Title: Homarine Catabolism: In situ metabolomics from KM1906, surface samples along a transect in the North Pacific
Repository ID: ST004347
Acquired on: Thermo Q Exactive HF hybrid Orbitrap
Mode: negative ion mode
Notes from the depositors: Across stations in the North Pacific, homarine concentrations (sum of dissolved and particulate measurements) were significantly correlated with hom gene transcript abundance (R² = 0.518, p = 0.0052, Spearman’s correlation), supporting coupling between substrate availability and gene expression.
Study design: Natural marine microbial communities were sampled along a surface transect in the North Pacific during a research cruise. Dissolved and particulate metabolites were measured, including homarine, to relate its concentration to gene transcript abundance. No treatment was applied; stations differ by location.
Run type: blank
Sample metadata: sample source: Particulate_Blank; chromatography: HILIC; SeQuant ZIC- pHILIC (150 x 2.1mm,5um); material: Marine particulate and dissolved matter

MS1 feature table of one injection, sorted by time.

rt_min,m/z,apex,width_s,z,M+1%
21.31,117.019,7.7e4,14,-,-
21.31,119.060,7.0e4,14,-,-
21.33,121.040,2.8e5,4,-,-
21.33,61.001,2.4e5,20,-,-
21.33,212.132,1.1e5,70,-,-
21.33,168.948,6.0e4,14,-,-
21.34,232.924,8.3e4,72,-,-
21.39,238.891,7.5e4,5,-,-
21.39,135.035,5.5e4,28,-,-
21.39,170.027,4.9e4,7,-,-
21.40,101.060,2.3e5,122,-,-
21.40,156.000,1.5e5,19,-,-
21.40,61.009,6.4e4,34,-,-
21.40,165.018,6.0e4,16,-,-
21.42,61.017,2.7e5,8,-,-
21.42,61.017,2.1e5,5,-,-
21.42,211.911,1.9e5,6,-,-
21.43,116.949,4.7e4,14,-,-
21.49,117.928,6.9e4,17,-,-
21.52,112.998,6.3e4,12,-,-
21.52,63.961,4.8e4,15,-,-
21.55,212.132,9.9e4,26,-,-
21.55,168.948,5.3e4,7,-,-
21.57,61.036,5.4e4,21,-,-
21.60,80.011,6.9e4,71,-,-
21.61,283.630,5.0e4,13,-,-
21.61,146.055,4.6e4,11,-,-
21.63,115.075,4.1e5,414,-,-
21.64,143.107,3.1e5,307,-,-
21.64,122.035,3.1e5,5,-,-
21.64,123.055,2.5e5,13,-,-
21.64,110.035,2.5e5,13,-,-
21.64,66.009,2.1e5,8,-,-
21.64,69.008,1.3e5,9,-,-
21.64,166.061,1.2e5,13,-,-
21.64,198.078,1.0e5,12,-,-
21.64,134.071,9.5e4,14,-,-
21.64,120.019,7.8e4,5,-,-
21.64,179.057,7.0e4,5,-,-
21.64,127.050,6.7e4,12,-,-
21.64,151.050,6.3e4,5,-,-
21.64,135.030,6.1e4,10,-,-
21.64,173.977,6.0e4,52,-,-
21.64,94.003,5.6e4,8,-,-
21.64,160.062,5.4e4,6,-,-
21.66,82.029,4.4e5,20,-,-
21.66,92.024,3.8e5,13,-,-
21.66,65.013,3.6e5,7,-,-
21.66,81.045,2.6e5,9,-,-
21.66,65.997,2.3e5,8,-,-
21.66,108.019,2.1e5,13,-,-
21.66,99.019,1.5e5,9,-,-
21.66,173.082,8.4e4,20,-,-
21.66,139.050,7.9e4,12,-,-
21.66,112.039,4.7e4,19,-,-
21.67,140.046,9.0e4,14,-,-
21.67,190.073,8.9e4,11,-,-
21.67,137.046,5.9e4,10,-,-
21.67,110.024,5.6e4,13,-,-
21.67,195.947,5.5e4,10,-,-
21.69,214.081,3.8e5,13,-,-
21.69,61.017,2.0e5,6,-,-
21.69,119.024,9.7e4,12,-,-
21.69,150.030,8.9e4,12,-,-
21.69,94.029,8.0e4,22,-,-
21.69,284.268,7.5e4,15,-,-
21.69,183.067,5.4e4,10,-,-
21.69,191.093,5.3e4,12,-,-
21.69,262.414,4.8e4,6,-,-
21.70,173.046,1.2e5,10,-,-
21.70,113.034,1.0e5,13,-,-
21.70,123.019,8.5e4,29,-,-
21.70,165.040,6.5e4,21,-,-
21.70,164.082,5.7e4,15,-,-
21.70,205.073,5.5e4,8,-,-
21.70,196.062,5.2e4,6,-,-
21.72,311.169,4.7e4,5,-,-
21.73,133.040,1.2e5,5,-,-
21.73,174.067,5.6e4,13,-,-
21.73,92.032,5.0e4,11,-,-
21.73,241.923,4.9e4,15,-,-
21.75,121.051,3.4e5,14,-,-
21.75,134.035,3.0e5,13,-,-
21.75,146.035,1.1e5,19,-,-
21.75,146.071,1.1e5,14,-,-
21.75,216.089,8.2e4,13,-,-
21.75,72.992,6.3e4,19,-,-
21.76,117.928,5.2e4,8,-,-
21.78,84.019,7.6e4,26,-,-
21.78,61.009,6.1e4,11,-,-
21.79,146.024,5.7e4,21,-,-
21.79,143.070,5.6e4,21,-,-
21.79,92.966,4.9e4,12,-,-
21.81,325.185,6.7e4,4,-,-
21.81,172.007,4.7e4,5,-,-
21.82,148.112,9.8e4,19,-,-
21.82,93.017,8.4e4,10,-,-
21.82,100.039,7.2e4,33,-,-
21.82,117.018,6.1e4,10,-,-
21.82,71.013,5.4e4,8,-,-
21.82,174.954,5.4e4,8,-,-
21.82,87.019,5.1e4,12,-,-
21.84,212.017,1.2e5,38,-,-
21.84,100.003,6.2e4,18,-,-
21.85,210.059,3.2e5,14,-,-
21.85,141.000,2.4e5,43,-,-
21.85,101.023,1.0e5,28,-,-
21.85,93.019,6.3e4,11,-,-
21.85,112.998,5.9e4,21,-,-
21.87,161.046,1.2e5,8,-,-
21.87,227.029,1.1e5,12,-,-
21.87,212.240,7.6e4,11,-,-
21.87,124.021,5.2e4,8,-,-
21.89,214.080,4.2e5,179,1,11
21.89,122.035,3.3e5,6,-,-
21.89,133.040,1.1e5,6,-,-
21.89,135.030,6.2e4,6,-,-
21.89,173.977,5.5e4,12,-,-
21.90,67.029,9.5e4,25,-,-
21.90,190.073,6.8e4,5,-,-
21.90,165.018,5.8e4,21,-,-
21.90,195.905,5.2e4,13,-,-
21.92,91.021,3.7e5,97,-,-
21.92,92.049,2.2e5,67,-,-
21.92,76.997,7.8e4,43,-,-
21.92,117.018,6.9e4,4,-,-
21.95,115.075,4.3e5,20,-,-
21.95,87.044,3.3e5,6,-,-
21.95,101.060,2.4e5,8,-,-
21.95,212.131,1.0e5,5,-,-
21.95,87.008,9.9e4,22,-,-
21.95,85.028,7.1e4,11,-,-
